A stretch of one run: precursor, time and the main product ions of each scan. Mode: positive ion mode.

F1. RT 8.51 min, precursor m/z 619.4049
99.0862/6; 115.0827/8; 117.0966/7; 175.1370/15; 447.2959/7;
540.0008/8; 561.3832/6; 583.3962/51; 583.8973/25; 584.3946/10;
616.0598/20; 616.4010/32; 616.7368/17; 617.0720/9; 617.4042/9;
617.4460/10; 619.4067/100

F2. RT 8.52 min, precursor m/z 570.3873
87.0496/38; 117.0959/100; 166.0947/25; 175.1397/29; 177.1147/24;
233.1772/29; 313.2004/28; 331.2146/57; 371.2430/39; 389.2503/58;
393.2090/37; 411.2484/51; 433.2838/25; 447.2945/77; 448.2913/24;
505.3356/26; 509.2944/48; 527.3275/26; 563.3622/24; 567.3331/47

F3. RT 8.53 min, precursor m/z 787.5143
87.0500/3; 99.0865/4; 103.0440/2; 115.0812/3; 117.0956/11;
131.0757/2; 157.1095/3; 157.1244/4; 158.0771/3; 175.1366/9;
186.1292/6; 215.1478/3; 233.1797/5; 313.2013/2; 331.2112/2;
333.1538/3; 389.2543/4; 391.1954/3; 424.2769/2; 429.2862/2;
447.2917/4; 449.2398/2; 477.3107/2; 505.3397/3; 506.3442/2;
507.2767/4; 563.3785/2; 565.3198/2; 566.3251/1; 623.3618/4;
681.4042/6; 739.4388/4; 740.4457/3; 741.4479/1; 767.5211/2;
787.5128/100

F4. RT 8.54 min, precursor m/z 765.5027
87.0488/2; 99.0851/4; 103.0444/3; 108.0923/2; 115.0798/3;
117.0962/10; 133.0902/2; 157.1078/3; 157.1261/3; 165.0869/1;
175.1373/5; 186.1288/4; 215.1538/1; 233.1788/3; 244.1674/2;
313.2022/3; 331.2115/4; 347.1659/1; 371.2420/2; 389.2509/4;
405.2084/3; 429.2799/2; 447.2909/5; 448.2947/1; 463.2511/3;
505.3315/2; 521.2922/2; 563.3729/2; 579.3368/3; 637.3784/4;
695.4135/3; 696.4218/1; 737.5043/2; 753.4651/2; 754.4653/1;
765.5008/100

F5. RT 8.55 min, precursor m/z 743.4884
81.0366/1; 99.0862/2; 103.0439/3; 108.0908/3; 115.0805/2;
117.0957/11; 157.1073/2; 157.1270/2; 175.1379/6; 186.1274/4;
205.1112/2; 215.1476/2; 233.1797/3; 313.2016/2; 331.2098/2;
371.2427/2; 389.2524/5; 419.2270/3; 447.2967/4; 448.3001/2;
477.2688/3; 505.3367/2; 506.3362/1; 535.3067/3; 563.3770/2;
593.3565/3; 621.4213/1; 651.3882/3; 652.3997/1; 679.4594/1;
709.4357/3; 710.4258/1; 737.4973/2; 743.4880/100

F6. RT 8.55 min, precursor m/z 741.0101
87.0489/17; 99.0854/22; 103.0444/25; 108.0915/23; 115.0799/25;
117.0961/87; 137.1114/17; 147.0696/17; 157.1068/29; 157.1264/43;
175.1363/100; 186.1286/34; 205.1120/24; 215.1514/20; 233.1774/59;
313.2013/17; 331.2096/18; 361.1867/16; 371.2417/20; 389.2516/37;
409.2681/15; 419.2292/17; 447.2898/33; 467.3084/18; 467.8094/15;
477.2749/25; 505.3362/26; 525.3510/17; 535.3135/23; 563.3795/17;
593.3501/29; 621.4193/17; 651.4005/23; 679.4584/16; 709.4356/20;
737.4927/33

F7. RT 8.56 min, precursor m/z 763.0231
87.0500/26; 99.0846/21; 103.0435/38; 108.0907/28; 115.0800/33;
117.0955/100; 133.0908/22; 137.1104/14; 157.1089/25; 157.1276/40;
166.1331/14; 175.1368/79; 186.1295/47; 191.0964/16; 215.1484/20;
233.1766/42; 255.1618/15; 291.2220/19; 313.1988/17; 331.2150/15;
389.2545/38; 405.2141/37; 447.2959/33; 463.2552/26; 505.3378/44;
506.3348/15; 521.2967/21; 579.3312/28; 637.3727/29; 638.3804/14;
695.4224/32; 737.5009/15; 753.4622/43; 759.0123/28; 759.5129/65;
760.0111/32

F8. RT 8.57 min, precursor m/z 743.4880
99.0857/3; 103.0437/2; 108.0911/1; 115.0793/2; 117.0954/9;
157.1080/4; 157.1276/3; 172.0954/1; 175.1359/5; 186.1279/2;
215.1492/2; 233.1794/4; 255.1599/1; 291.2198/1; 313.2012/3;
331.2117/2; 361.1877/2; 371.2414/2; 389.2519/4; 419.2262/3;
447.2933/3; 448.2902/1; 467.3137/2; 477.2668/2; 505.3321/2;
535.3104/3; 563.3788/2; 593.3491/3; 594.3599/1; 621.4110/2;
651.3949/3; 652.3962/1; 679.4550/2; 709.4334/2; 710.4418/1;
743.4874/100

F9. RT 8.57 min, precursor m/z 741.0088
87.0492/24; 99.0860/16; 103.0439/25; 115.0793/27; 117.0960/100;
147.0682/23; 157.1080/32; 157.1263/41; 175.1366/83; 186.1267/25;
205.1109/16; 215.1472/13; 233.1768/47; 255.1619/13; 313.2025/28;
331.2108/28; 361.1868/25; 389.2507/47; 419.2260/30; 438.2888/22;
438.7917/19; 447.2952/45; 467.3140/18; 477.2693/34; 496.3333/21;
505.3346/40; 525.3531/26; 535.3117/22; 563.3781/26; 593.3556/20;
621.4199/18; 651.3942/26; 679.4608/14; 709.4297/34; 710.4433/21;
737.4963/41

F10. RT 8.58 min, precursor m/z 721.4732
87.0511/1; 99.0857/2; 103.0435/3; 108.0903/1; 115.0795/2;
117.0960/5; 133.0895/2; 157.1086/2; 157.1279/2; 161.0852/1;
175.1378/6; 179.1045/2; 186.1308/2; 233.1773/4; 291.2157/1;
313.1991/2; 331.2128/1; 371.2428/1; 375.2034/3; 389.2544/4;
390.2509/1; 433.2402/3; 447.2935/3; 487.3229/1; 491.2817/3;
505.3344/2; 549.3254/3; 550.3286/1; 607.3729/3; 608.3701/1;
665.4095/2; 666.4083/1; 718.1072/1; 718.4501/1; 719.4677/1;
721.4742/100

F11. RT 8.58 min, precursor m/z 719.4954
87.0486/28; 99.0860/34; 103.0444/35; 108.0904/28; 115.0785/18;
117.0956/100; 133.0880/15; 137.1116/11; 157.1093/26; 157.1273/40;
161.0847/14; 175.1366/82; 179.1035/26; 186.1276/39; 215.1507/23;
233.1774/23; 255.1593/16; 313.1978/29; 331.2117/18; 371.2428/20;
375.2039/28; 389.2516/28; 429.2843/13; 433.2410/33; 434.2462/14;
447.2942/24; 448.2988/11; 491.2823/32; 492.2856/15; 505.3343/18;
549.3232/31; 563.3740/24; 607.3661/35; 665.4091/40; 692.4794/21;
692.9705/15

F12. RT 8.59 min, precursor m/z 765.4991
87.0473/2; 99.0854/3; 103.0438/5; 115.0808/5; 117.0957/13;
131.0738/2; 133.0893/2; 157.1074/4; 157.1251/4; 165.0854/2;
175.1368/12; 186.1270/4; 195.1510/2; 233.1795/5; 244.1665/2;
291.2189/3; 313.2051/2; 347.1724/2; 389.2551/4; 447.2979/5;
448.3005/2; 463.2509/3; 505.3356/4; 521.2914/3; 563.3724/3;
579.3377/4; 637.3810/6; 638.3844/2; 667.4171/2; 679.4688/3;
695.4231/4; 696.4138/3; 736.5033/2; 753.4594/3; 754.4620/2;
765.5014/100

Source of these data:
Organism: Mus musculus
Instrument: impact
Sample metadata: health: healthy; treatment: uninfected control; time: day 64 post-infection; infection phase: post; latitude and longitude as deposited: 32.84 N, 117.26 W; material: feces; method: LC-MS C18 positive ESI, maXis Impact; extract: 50% methanol
